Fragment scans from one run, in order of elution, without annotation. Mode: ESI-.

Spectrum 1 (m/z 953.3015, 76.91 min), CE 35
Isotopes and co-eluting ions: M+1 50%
<peaks>
617.6761 = 12
622.3339 = 10
669.4586 = 13
679.1612 = 27
695.4419 = 16
718.7082 = 13
764.7021 = 14
771.1716 = 24
773.5368 = 22
786.4950 = 12
787.1771 = 14
789.3199 = 28
799.3345 = 135
802.1530 = 22
815.3577 = 1000
817.2341 = 43
829.1208 = 26
832.4529 = 11
833.1583 = 41
908.5943 = 13
935.0054 = 13
</peaks>

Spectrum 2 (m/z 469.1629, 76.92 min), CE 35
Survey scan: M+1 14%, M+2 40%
<peaks>
135.1423 = 14
172.9067 = 14
175.0439 = 1000
243.2545 = 21
273.2430 = 17
278.9179 = 14
286.6852 = 21
288.2107 = 12
289.1572 = 56
299.2732 = 18
311.1776 = 13
332.9843 = 27
341.3850 = 17
345.2049 = 17
355.2867 = 13
373.1267 = 87
385.0560 = 42
389.1945 = 18
397.4064 = 17
401.1098 = 21
406.3166 = 31
411.1424 = 14
415.3556 = 39
419.2497 = 10
423.0467 = 18
425.2838 = 57
433.4203 = 25
440.9015 = 14
450.2218 = 40
451.3520 = 165
</peaks>

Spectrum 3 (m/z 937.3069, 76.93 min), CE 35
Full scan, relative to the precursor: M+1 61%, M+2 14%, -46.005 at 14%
<peaks>
271.1841 = 19
353.2817 = 20
366.1529 = 23
367.2418 = 17
445.4279 = 20
461.2145 = 117
505.1401 = 27
515.4972 = 17
581.3348 = 52
609.3051 = 17
611.5615 = 32
614.9721 = 23
623.3607 = 64
625.3134 = 1000
635.4326 = 31
639.2075 = 33
653.0524 = 54
678.2000 = 16
679.2921 = 163
681.3391 = 46
745.3130 = 106
771.1631 = 26
772.4407 = 29
773.3512 = 491
780.8998 = 23
789.4744 = 22
797.4206 = 52
798.2886 = 154
799.3445 = 255
803.2842 = 25
807.5875 = 25
817.1727 = 618
849.5822 = 20
892.5602 = 27
893.4187 = 31
920.7960 = 18
</peaks>

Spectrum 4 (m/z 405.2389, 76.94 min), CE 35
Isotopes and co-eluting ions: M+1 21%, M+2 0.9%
<peaks>
165.0956 = 11
275.3420 = 13
287.2127 = 17
312.2921 = 110
313.3328 = 90
328.2712 = 52
329.3397 = 47
330.3503 = 29
331.3125 = 27
344.2968 = 11
345.4061 = 34
346.3928 = 25
355.3145 = 289
356.3172 = 303
360.3894 = 68
361.4419 = 31
373.3463 = 98
374.4326 = 81
387.2894 = 1000
388.2881 = 978
</peaks>

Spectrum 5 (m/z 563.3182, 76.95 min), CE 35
<peaks>
269.1347 = 1000
270.1453 = 66
286.9741 = 10
311.1642 = 25
391.4229 = 21
413.1060 = 14
431.2598 = 229
432.3809 = 21
443.2087 = 43
443.9761 = 18
495.1494 = 11
500.1260 = 11
502.4702 = 106
503.4294 = 671
517.3022 = 11
519.0184 = 14
525.4641 = 36
</peaks>

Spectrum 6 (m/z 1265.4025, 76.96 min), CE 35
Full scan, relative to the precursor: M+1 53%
<peaks>
461.3232 = 36
472.9581 = 34
502.9215 = 42
607.6725 = 62
679.5887 = 36
761.2858 = 105
787.3884 = 80
901.2159 = 39
911.4451 = 67
924.3291 = 33
934.6125 = 45
935.5037 = 85
950.6150 = 33
953.4315 = 91
963.4647 = 106
991.3501 = 196
1007.3293 = 37
1080.5938 = 35
1083.5101 = 96
1085.1718 = 221
1098.3770 = 77
1099.4650 = 126
1100.5531 = 159
1101.3562 = 361
1111.2363 = 190
1112.5298 = 33
1113.2410 = 44
1126.7615 = 474
1127.5483 = 1000
1130.1521 = 91
1143.7621 = 55
1145.1641 = 660
1171.0459 = 45
1217.1577 = 35
1221.3179 = 101
1246.8602 = 187
</peaks>

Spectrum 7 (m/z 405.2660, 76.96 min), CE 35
<peaks>
165.0191 = 11
286.2798 = 15
312.2858 = 118
328.2333 = 52
329.3071 = 16
330.3062 = 18
345.3489 = 30
355.2681 = 326
359.2244 = 50
360.3331 = 31
373.3647 = 79
387.2995 = 1000
</peaks>

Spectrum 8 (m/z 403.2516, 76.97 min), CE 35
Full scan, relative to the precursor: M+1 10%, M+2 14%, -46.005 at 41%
<peaks>
148.0370 = 42
158.8322 = 17
181.0324 = 12
188.9328 = 33
190.9980 = 12
226.7432 = 13
232.2377 = 26
251.2062 = 17
260.2999 = 21
261.0892 = 15
271.9724 = 23
273.2719 = 55
281.2097 = 21
285.0612 = 19
289.0662 = 23
291.3001 = 26
302.3296 = 25
304.1353 = 14
311.1494 = 14
314.3875 = 33
315.3134 = 85
321.3716 = 65
329.2358 = 13
331.2726 = 46
339.2461 = 460
344.2099 = 14
357.2753 = 1000
358.1144 = 14
359.2123 = 320
367.2868 = 19
371.1698 = 19
372.8574 = 16
373.9504 = 29
375.2186 = 30
385.4732 = 215
387.3516 = 26
</peaks>

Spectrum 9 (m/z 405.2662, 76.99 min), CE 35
<peaks>
165.0556 = 12
286.3186 = 11
312.2656 = 99
328.3353 = 43
329.3338 = 17
330.3350 = 19
341.3906 = 13
345.3056 = 27
355.3573 = 312
359.2970 = 60
360.2665 = 38
373.3448 = 65
387.2536 = 1000
</peaks>

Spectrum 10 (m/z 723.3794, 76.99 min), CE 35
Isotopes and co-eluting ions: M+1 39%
<peaks>
255.3105 = 61
256.1748 = 68
349.3600 = 58
397.2906 = 77
455.4521 = 12
464.1291 = 31
466.3015 = 17
466.9777 = 56
469.4404 = 18
483.3610 = 26
487.3068 = 27
497.0657 = 65
499.5663 = 52
515.4363 = 52
519.8074 = 32
545.2767 = 27
546.3430 = 19
554.3676 = 21
593.2983 = 56
621.8834 = 77
628.5524 = 25
651.2225 = 92
663.4884 = 35
677.2811 = 1000
679.5440 = 45
687.2896 = 34
705.4020 = 24
707.0162 = 17
</peaks>

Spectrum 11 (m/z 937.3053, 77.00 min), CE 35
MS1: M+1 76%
<peaks>
307.2291 = 53
308.2176 = 55
367.4113 = 36
461.1104 = 108
462.2711 = 83
489.2350 = 73
502.0699 = 58
506.1308 = 72
515.2347 = 58
529.5198 = 47
561.2241 = 32
577.4496 = 35
609.1349 = 69
610.1646 = 60
611.2007 = 47
624.2809 = 40
625.2743 = 1000
626.3414 = 812
639.3168 = 49
640.4196 = 51
652.9820 = 75
654.2130 = 177
679.2241 = 101
680.3697 = 67
696.9071 = 75
745.2255 = 153
746.3684 = 155
773.2984 = 360
774.3848 = 259
799.2418 = 153
800.4700 = 268
817.2362 = 561
818.2352 = 531
893.4558 = 37
919.1976 = 36
920.5621 = 97
</peaks>

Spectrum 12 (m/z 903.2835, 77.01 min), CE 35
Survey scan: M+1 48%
<peaks>
264.3106 = 66
269.1038 = 39
319.2549 = 39
336.2213 = 235
339.3093 = 57
351.1846 = 1000
353.1060 = 25
372.4250 = 19
405.1879 = 44
484.5354 = 34
506.3997 = 44
519.8003 = 35
605.4736 = 49
648.9195 = 62
650.3276 = 84
667.1660 = 34
719.5143 = 20
723.6757 = 51
730.1567 = 17
730.8801 = 23
731.5229 = 29
737.5015 = 36
784.2720 = 28
806.3132 = 55
812.2606 = 78
818.2551 = 55
819.1802 = 34
824.3649 = 41
834.6945 = 170
857.1373 = 37
858.3514 = 98
859.4053 = 32
861.3354 = 52
876.4202 = 19
884.8524 = 65
889.6329 = 27
</peaks>

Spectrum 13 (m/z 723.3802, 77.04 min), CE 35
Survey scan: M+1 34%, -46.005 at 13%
<peaks>
299.0874 = 61
323.0952 = 33
371.3164 = 35
373.6689 = 30
409.2681 = 48
431.2547 = 11
465.1871 = 20
466.4131 = 17
481.2576 = 12
531.4689 = 14
546.5412 = 25
549.3859 = 13
568.7344 = 53
587.1337 = 19
621.6456 = 41
622.4158 = 62
635.5439 = 12
641.2902 = 50
677.2101 = 1000
677.8695 = 16
679.5089 = 130
687.4670 = 51
703.8182 = 25
705.0571 = 89
707.8870 = 32
</peaks>

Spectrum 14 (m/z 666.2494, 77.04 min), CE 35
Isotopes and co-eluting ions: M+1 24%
<peaks>
191.8967 = 22
243.1695 = 18
246.2089 = 28
254.0851 = 142
289.3578 = 19
290.0295 = 191
308.1246 = 226
317.7067 = 29
329.1520 = 25
330.3661 = 34
334.1597 = 132
352.1386 = 112
370.1700 = 191
386.3120 = 21
388.1996 = 835
406.2076 = 1000
415.1205 = 59
424.1619 = 770
440.3272 = 25
455.2745 = 21
460.3547 = 25
467.2748 = 18
519.0193 = 36
550.2708 = 33
580.9330 = 30
586.3737 = 34
594.4037 = 57
603.6657 = 25
604.3865 = 17
608.9762 = 19
620.1548 = 20
621.8362 = 26
622.5248 = 21
630.1876 = 171
647.8764 = 197
648.4952 = 550
</peaks>

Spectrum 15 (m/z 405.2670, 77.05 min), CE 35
<peaks>
165.0257 = 11
286.3215 = 14
312.3013 = 102
328.2458 = 51
329.2999 = 13
330.3651 = 18
341.4104 = 21
345.3820 = 25
355.3015 = 318
359.2834 = 79
360.2803 = 33
373.3103 = 64
387.3548 = 1000
</peaks>

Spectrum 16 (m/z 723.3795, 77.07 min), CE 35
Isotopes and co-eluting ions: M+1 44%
<peaks>
266.0383 = 19
300.0423 = 23
330.7740 = 27
392.1925 = 20
395.0563 = 20
397.1611 = 77
405.1085 = 21
415.3605 = 27
443.8273 = 43
458.1967 = 54
465.2831 = 25
483.3269 = 36
531.1441 = 14
544.1143 = 28
559.0777 = 14
560.4202 = 27
567.4538 = 13
602.3931 = 24
617.1797 = 22
660.2623 = 10
661.6160 = 65
665.3469 = 42
677.3245 = 1000
685.0573 = 25
692.6592 = 31
704.4492 = 25
705.0995 = 64
706.2994 = 18
708.7812 = 13
</peaks>

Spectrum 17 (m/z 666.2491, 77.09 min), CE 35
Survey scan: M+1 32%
<peaks>
203.0190 = 11
210.2477 = 13
214.9130 = 29
254.1975 = 78
258.9359 = 15
290.0862 = 161
308.3010 = 74
317.9513 = 30
324.1450 = 12
326.2048 = 12
334.0907 = 181
344.2234 = 13
352.2261 = 88
364.2838 = 22
370.3267 = 75
388.1939 = 921
397.4045 = 42
398.1729 = 15
406.1351 = 1000
422.3171 = 17
424.2108 = 670
458.1844 = 13
546.2771 = 11
550.3979 = 22
568.6456 = 13
570.4401 = 17
585.5615 = 13
620.8707 = 10
622.3810 = 12
630.2867 = 91
646.2249 = 19
648.2559 = 617
</peaks>

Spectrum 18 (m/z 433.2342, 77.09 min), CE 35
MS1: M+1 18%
<peaks>
152.9586 = 26
274.3251 = 30
306.2287 = 61
318.3517 = 20
346.1625 = 12
357.3792 = 997
371.3009 = 26
387.2131 = 41
389.3896 = 1000
401.3850 = 47
405.2832 = 11
414.7517 = 28
</peaks>

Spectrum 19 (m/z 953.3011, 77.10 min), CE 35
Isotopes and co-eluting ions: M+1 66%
<peaks>
289.8352 = 18
307.9835 = 18
342.2777 = 15
471.3235 = 20
486.3137 = 28
502.3510 = 17
503.3198 = 15
664.3688 = 12
669.3636 = 12
681.6208 = 13
684.5867 = 12
695.2404 = 19
696.1551 = 30
726.5686 = 11
772.0945 = 31
789.5524 = 27
790.4185 = 57
797.3076 = 10
799.4329 = 59
800.4658 = 17
802.0764 = 33
803.1358 = 43
804.4277 = 157
815.6610 = 474
816.4073 = 1000
830.6008 = 14
833.2682 = 79
834.2161 = 426
856.4882 = 12
885.5958 = 40
910.3691 = 30
935.7244 = 12
936.5127 = 10
944.8735 = 14
</peaks>

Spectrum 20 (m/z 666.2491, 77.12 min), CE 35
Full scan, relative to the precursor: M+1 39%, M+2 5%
<peaks>
204.8744 = 15
236.1254 = 27
246.1206 = 32
254.2114 = 85
258.9514 = 11
272.1017 = 17
287.1373 = 35
289.9706 = 196
308.1398 = 205
318.1304 = 27
326.1879 = 11
334.0217 = 162
352.1849 = 104
362.1693 = 29
370.1502 = 144
388.1304 = 1000
406.1744 = 974
415.4237 = 12
424.2031 = 927
440.2831 = 14
467.3272 = 16
474.3467 = 12
475.5681 = 11
488.4836 = 12
506.2990 = 42
509.7039 = 19
528.2265 = 12
532.3700 = 11
546.2743 = 13
549.9697 = 37
570.3814 = 12
620.1979 = 20
630.2086 = 120
643.8010 = 20
647.7087 = 95
648.3770 = 576
</peaks>

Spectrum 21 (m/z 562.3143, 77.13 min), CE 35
<peaks>
206.0851 = 11
269.0863 = 564
311.0029 = 22
337.9328 = 13
381.2889 = 14
413.2413 = 20
431.1456 = 83
443.4020 = 19
468.4519 = 11
469.4064 = 15
502.4330 = 1000
515.9811 = 17
519.3878 = 30
526.6219 = 24
</peaks>

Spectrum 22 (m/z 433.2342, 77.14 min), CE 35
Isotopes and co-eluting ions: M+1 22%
<peaks>
153.0038 = 20
274.1804 = 33
306.3332 = 125
357.3816 = 1000
386.9043 = 10
389.3044 = 960
401.2704 = 30
415.3309 = 31
</peaks>

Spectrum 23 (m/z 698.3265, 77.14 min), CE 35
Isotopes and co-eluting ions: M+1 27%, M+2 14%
<peaks>
210.0627 = 35
235.8851 = 25
254.1410 = 206
265.2903 = 17
272.2160 = 82
290.0972 = 34
306.0567 = 46
308.1219 = 1000
315.9672 = 65
384.2988 = 52
475.5030 = 24
502.4213 = 54
512.1000 = 25
516.8282 = 117
547.9217 = 31
555.4888 = 81
564.5517 = 19
569.3660 = 111
583.4891 = 13
595.1290 = 22
604.3908 = 23
618.1569 = 24
636.2469 = 44
637.8334 = 18
638.4712 = 41
652.5702 = 56
654.3375 = 22
665.7616 = 13
667.6163 = 27
669.8613 = 44
676.8561 = 57
678.6745 = 14
679.6374 = 64
680.3505 = 106
681.7513 = 68
683.1097 = 85
</peaks>

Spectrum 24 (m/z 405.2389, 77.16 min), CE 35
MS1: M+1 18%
<peaks>
165.0732 = 15
286.2349 = 18
312.3203 = 120
328.2459 = 55
330.3535 = 18
341.3984 = 23
345.3780 = 26
355.2908 = 313
359.2049 = 149
360.3352 = 32
373.3479 = 94
387.2829 = 1000
</peaks>

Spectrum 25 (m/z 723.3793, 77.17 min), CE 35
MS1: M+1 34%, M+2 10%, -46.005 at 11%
<peaks>
278.0243 = 15
289.2647 = 26
293.1715 = 10
340.3513 = 25
366.1278 = 29
367.1061 = 84
397.0781 = 87
398.3634 = 24
415.4199 = 21
444.0167 = 36
456.2867 = 25
465.2594 = 17
489.4009 = 25
518.4416 = 14
535.3793 = 11
552.5496 = 12
593.4832 = 14
652.4526 = 14
661.4360 = 42
664.6138 = 26
677.2372 = 1000
678.2955 = 871
681.2480 = 23
689.2502 = 28
705.6592 = 22
706.4938 = 26
</peaks>

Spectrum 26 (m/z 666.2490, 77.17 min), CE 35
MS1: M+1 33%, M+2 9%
<peaks>
236.2277 = 38
245.2109 = 34
255.0166 = 38
271.9755 = 45
287.0167 = 29
290.0449 = 239
291.0477 = 33
307.9734 = 178
309.1044 = 75
311.2753 = 42
334.0429 = 30
335.0787 = 120
352.1796 = 121
353.1997 = 107
370.0438 = 81
371.0320 = 146
388.1151 = 751
389.2115 = 541
406.1112 = 1000
407.1580 = 479
424.3001 = 906
425.3544 = 448
439.0748 = 40
446.2448 = 28
479.2774 = 34
500.4728 = 45
506.9371 = 32
520.3565 = 27
529.1584 = 68
547.0789 = 42
579.3343 = 32
613.7315 = 61
623.6431 = 36
631.1876 = 109
648.4295 = 196
649.2737 = 901
</peaks>

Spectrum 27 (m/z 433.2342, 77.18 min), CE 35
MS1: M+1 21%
<peaks>
153.0606 = 16
233.2445 = 10
264.2787 = 19
273.9043 = 33
287.3136 = 15
306.2675 = 117
314.1549 = 12
319.2642 = 16
357.2956 = 987
387.1929 = 19
389.2693 = 1000
401.2414 = 94
415.0807 = 15
417.2025 = 10
</peaks>

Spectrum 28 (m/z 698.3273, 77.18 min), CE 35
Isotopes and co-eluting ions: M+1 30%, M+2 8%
<peaks>
209.9802 = 11
254.2186 = 37
272.2898 = 72
308.2186 = 1000
339.1672 = 24
341.9942 = 10
352.3619 = 27
379.3869 = 15
447.9652 = 18
471.4501 = 34
549.6348 = 11
568.3716 = 11
570.3409 = 16
599.1578 = 18
607.8475 = 12
613.2097 = 16
622.7610 = 14
625.7761 = 28
651.9731 = 97
653.1810 = 22
654.5016 = 78
667.7382 = 39
675.9111 = 41
680.2572 = 35
681.4789 = 26
687.1682 = 17
693.2223 = 16
</peaks>

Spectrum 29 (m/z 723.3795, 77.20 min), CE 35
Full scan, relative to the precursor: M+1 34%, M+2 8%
<peaks>
255.1058 = 11
333.0479 = 39
367.1992 = 102
381.1918 = 25
397.1768 = 59
398.1186 = 13
415.1697 = 14
416.1876 = 10
443.1321 = 12
455.2676 = 10
463.2748 = 22
464.1478 = 24
466.5351 = 21
479.9006 = 12
482.2589 = 19
487.5839 = 11
517.2935 = 16
520.1587 = 17
526.3911 = 10
604.3246 = 11
616.0357 = 20
661.8254 = 14
677.2955 = 925
678.2603 = 1000
696.3506 = 14
</peaks>

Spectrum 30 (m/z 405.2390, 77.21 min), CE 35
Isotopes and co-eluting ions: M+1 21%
<peaks>
164.9735 = 15
277.2082 = 10
286.3052 = 10
312.3184 = 102
328.2145 = 30
329.2529 = 21
330.3534 = 14
341.2353 = 43
345.3815 = 32
355.2509 = 347
359.3205 = 160
360.2361 = 27
361.3388 = 10
373.3630 = 84
387.2498 = 1000
</peaks>

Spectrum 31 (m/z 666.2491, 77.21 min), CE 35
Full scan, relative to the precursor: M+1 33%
<peaks>
254.2531 = 67
272.2841 = 37
287.0829 = 29
288.1614 = 35
290.3623 = 130
291.1845 = 62
301.2139 = 31
303.2625 = 31
308.1415 = 64
309.1674 = 122
322.0565 = 25
334.2288 = 113
335.1505 = 54
344.2053 = 23
352.2442 = 144
353.2781 = 68
365.3627 = 24
388.2048 = 544
389.1747 = 497
406.1041 = 792
407.1996 = 584
424.1363 = 614
425.0964 = 768
489.5007 = 29
529.1933 = 117
545.1769 = 34
549.3621 = 55
566.0786 = 29
595.3084 = 28
605.3930 = 33
607.1684 = 31
620.3928 = 22
623.7314 = 30
631.0997 = 114
648.4118 = 131
649.3210 = 1000
</peaks>

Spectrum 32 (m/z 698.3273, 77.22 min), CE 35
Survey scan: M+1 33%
<peaks>
219.1732 = 17
245.2130 = 32
254.1998 = 55
272.2990 = 24
286.1352 = 17
290.1529 = 33
306.2565 = 24
307.0427 = 18
308.2056 = 1000
314.1970 = 10
368.9679 = 23
466.9347 = 17
488.2401 = 13
523.2529 = 25
525.5385 = 33
541.0516 = 11
542.6468 = 22
547.1111 = 14
569.5015 = 24
582.8176 = 14
614.7775 = 28
630.2658 = 19
639.2435 = 31
650.7447 = 16
654.3218 = 52
661.7424 = 20
666.5748 = 33
670.5550 = 10
680.4465 = 24
681.0894 = 30
684.3109 = 31
</peaks>

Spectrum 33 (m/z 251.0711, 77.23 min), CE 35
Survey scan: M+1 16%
<peaks>
85.0200 = 82
111.0467 = 149
116.9164 = 85
128.1557 = 49
134.9006 = 81
149.0758 = 84
157.0986 = 75
179.0886 = 277
179.9035 = 95
188.8070 = 76
192.1829 = 57
193.1428 = 182
204.9471 = 343
206.0609 = 211
207.0888 = 812
208.0628 = 515
209.1839 = 929
221.0377 = 49
222.1489 = 760
223.0974 = 1000
233.1106 = 982
</peaks>

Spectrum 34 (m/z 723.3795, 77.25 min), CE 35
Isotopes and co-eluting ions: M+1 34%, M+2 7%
<peaks>
367.2229 = 20
393.4032 = 10
397.1615 = 59
398.1837 = 22
415.3633 = 22
637.4793 = 12
677.2462 = 1000
678.3091 = 509
679.6140 = 17
680.4254 = 31
688.2801 = 11
</peaks>

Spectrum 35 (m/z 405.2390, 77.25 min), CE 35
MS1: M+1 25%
<peaks>
164.9105 = 14
277.2862 = 11
302.3168 = 12
312.2898 = 82
328.2757 = 37
329.3967 = 20
330.3127 = 16
341.3465 = 45
345.4003 = 33
355.2615 = 353
359.3072 = 175
360.3021 = 54
361.2738 = 13
373.2447 = 85
387.3647 = 1000
</peaks>

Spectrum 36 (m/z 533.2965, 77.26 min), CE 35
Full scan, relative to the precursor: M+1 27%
<peaks>
181.2347 = 15
251.2762 = 485
253.1171 = 117
325.1821 = 13
390.4496 = 22
439.2084 = 23
447.5283 = 13
457.5579 = 19
470.2563 = 14
475.3414 = 15
487.0918 = 1000
491.4308 = 15
496.1201 = 20
497.2050 = 21
498.1846 = 15
515.2103 = 63
516.2772 = 13
</peaks>

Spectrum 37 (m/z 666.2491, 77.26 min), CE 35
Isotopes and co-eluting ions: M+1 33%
<peaks>
237.9021 = 45
246.2689 = 36
254.1289 = 48
289.9365 = 134
291.0949 = 48
308.0969 = 97
308.9336 = 79
318.3163 = 60
318.9949 = 34
325.6587 = 75
333.9982 = 180
335.0303 = 61
352.3148 = 64
353.2653 = 103
370.0683 = 45
370.8517 = 101
377.2341 = 39
379.3351 = 36
388.0961 = 782
389.1271 = 505
406.1274 = 892
407.1332 = 830
415.1370 = 35
423.6573 = 106
424.2753 = 358
425.1384 = 693
467.3610 = 31
529.1734 = 80
561.1940 = 88
571.0153 = 55
604.3776 = 38
621.0816 = 54
631.5934 = 57
646.8087 = 49
648.7263 = 168
649.3819 = 1000
</peaks>

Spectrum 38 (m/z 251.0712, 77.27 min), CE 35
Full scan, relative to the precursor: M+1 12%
<peaks>
96.9363 = 88
120.8912 = 62
130.9708 = 85
141.1342 = 47
165.1392 = 208
168.0184 = 60
182.8128 = 41
189.0606 = 71
193.2332 = 118
195.1804 = 181
206.1380 = 291
207.1657 = 983
208.1697 = 317
208.9940 = 542
219.1893 = 184
222.1434 = 265
223.1812 = 592
224.0459 = 42
230.9997 = 84
233.2153 = 1000
235.1269 = 157
</peaks>

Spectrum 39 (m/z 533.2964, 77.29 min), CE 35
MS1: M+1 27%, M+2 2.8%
<peaks>
235.0062 = 37
251.2711 = 573
253.1124 = 94
257.8149 = 17
258.8499 = 30
299.1628 = 14
342.1331 = 11
389.0557 = 14
404.7666 = 16
416.9542 = 11
464.2144 = 14
487.1498 = 1000
488.1198 = 25
489.5073 = 28
490.4315 = 16
496.2081 = 28
496.8453 = 31
497.5081 = 30
498.3468 = 23
514.3882 = 33
515.3440 = 53
</peaks>

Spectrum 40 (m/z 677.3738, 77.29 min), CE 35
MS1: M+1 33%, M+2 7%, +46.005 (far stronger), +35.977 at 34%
<peaks>
235.0681 = 71
253.0905 = 26
279.3293 = 50
287.2236 = 37
305.1891 = 55
323.1503 = 11
397.2159 = 1000
415.2949 = 310
497.6838 = 15
504.1975 = 12
507.3314 = 16
539.3084 = 14
592.9609 = 20
632.9191 = 23
645.4077 = 11
659.1738 = 36
659.9819 = 22
</peaks>

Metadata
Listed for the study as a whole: Petroselinum crispum, blank sample
Instrument: LTQ-FT (Thermo Fisher Scientific)
Sample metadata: cultivar: Paramount; organism: Petroselinum crispum; tissue: root; treatment: cultivation shelf grown, 34S labeled
Project: LC-MS analysis of parsley
Accession: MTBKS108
